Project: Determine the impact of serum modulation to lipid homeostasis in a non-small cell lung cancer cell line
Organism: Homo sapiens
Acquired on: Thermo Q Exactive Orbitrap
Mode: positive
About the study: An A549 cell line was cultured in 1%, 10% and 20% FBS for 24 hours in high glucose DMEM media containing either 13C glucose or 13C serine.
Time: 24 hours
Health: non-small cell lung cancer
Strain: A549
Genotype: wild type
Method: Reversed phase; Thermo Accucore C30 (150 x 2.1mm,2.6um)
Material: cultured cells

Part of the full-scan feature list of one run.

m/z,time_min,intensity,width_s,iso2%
729.524,16.30,1.6e5,22,-
778.537,16.31,5.3e5,29,-
1373.824,16.31,2.7e5,7,39
699.576,16.31,1.6e5,9,-
690.546,16.32,8.6e5,9,-
695.562,16.32,5.4e5,9,55
516.425,16.32,3.5e5,17,-
700.488,16.32,1.9e5,11,-
521.381,16.32,1.4e5,17,-
1378.780,16.32,1.3e5,8,-
703.497,16.35,1.4e5,10,-
738.484,16.38,1.1e5,7,-
744.259,16.40,4.0e5,12,-
830.551,16.41,1.2e5,19,-
829.544,16.44,1.3e5,12,-
711.593,16.45,8.2e5,8,45
769.546,16.45,2.1e5,9,-
729.559,16.45,1.6e5,8,92
727.554,16.45,1.5e5,6,-
746.257,16.45,1.4e5,14,-
732.596,16.46,8.3e5,8,11
721.578,16.46,4.2e5,20,57
876.550,16.46,1.9e5,8,-
733.527,16.46,1.7e5,7,-
734.529,16.46,1.6e5,7,-
781.499,16.46,1.2e5,8,-
857.577,16.47,6.2e5,8,20
766.537,16.47,3.1e5,8,-
720.574,16.47,2.9e5,20,-
719.531,16.47,1.7e5,32,-
729.512,16.49,4.1e5,17,-
735.532,16.49,1.9e5,9,69
719.571,16.50,7.0e5,20,-
554.392,16.55,1.7e5,17,-
650.511,16.55,1.5e5,10,-
694.537,16.57,6.2e5,10,17
729.542,16.57,5.1e5,6,-
795.562,16.57,3.4e5,28,-
734.498,16.57,1.6e5,6,-
624.591,16.57,1.4e5,12,-
761.560,16.58,6.7e5,8,104
880.584,16.58,6.2e5,8,23
765.574,16.58,4.8e5,8,46
540.503,16.58,3.0e5,7,-
634.479,16.58,2.1e5,10,-
883.594,16.58,1.8e5,8,-
653.521,16.59,2.1e5,13,-
776.518,16.59,1.7e5,8,-
779.527,16.59,1.6e5,12,-
763.197,16.59,1.5e5,14,-
576.464,16.59,1.1e5,17,-
553.389,16.60,5.2e5,16,-
760.200,16.62,6.2e5,17,45
727.507,16.62,1.7e5,20,-
765.515,16.62,1.6e5,8,-
738.542,16.62,1.2e5,16,-
388.354,16.62,1.2e5,19,-
340.356,16.63,4.9e5,23,-
564.429,16.63,1.9e5,17,-
794.553,16.65,2.0e5,10,-
725.591,16.65,1.4e5,12,-
679.536,16.66,1.1e5,11,-
726.503,16.67,3.9e5,20,-
569.382,16.67,1.1e5,14,-
833.578,16.68,8.8e5,17,-
366.372,16.68,6.7e5,27,-
720.553,16.68,4.9e5,10,-
676.527,16.68,2.0e5,12,-
797.564,16.68,1.3e5,12,-
700.233,16.69,2.1e5,10,35
852.550,16.71,2.1e5,10,-
608.464,16.71,2.0e5,8,-
776.296,16.73,3.9e5,5,-
798.277,16.73,2.9e5,5,-
417.729,16.73,1.7e5,47,-
758.284,16.73,1.3e5,6,-
877.634,16.74,6.4e5,6,15
755.527,16.74,5.8e5,17,-
745.587,16.74,4.4e5,28,-
329.156,16.74,1.5e5,259,-
513.536,16.74,1.4e5,6,-
793.322,16.74,1.4e5,5,-
271.115,16.74,1.4e5,237,-
774.280,16.75,4.0e5,5,-
791.306,16.75,2.9e5,5,-
796.261,16.75,2.1e5,5,-
837.641,16.75,1.2e5,6,-
854.646,16.75,1.1e5,5,-
715.500,16.76,1.2e5,7,-
716.521,16.77,1.9e5,10,-
746.590,16.78,1.6e5,26,-
752.519,16.79,4.6e5,28,-
688.490,16.79,1.4e5,7,-
747.593,16.80,1.7e5,30,-
691.500,16.80,1.7e5,10,-
753.522,16.82,2.1e5,19,-
859.594,16.84,9.9e5,9,26
663.416,16.84,3.9e5,6,-
878.565,16.85,2.9e5,9,-
742.537,16.85,1.6e5,20,-
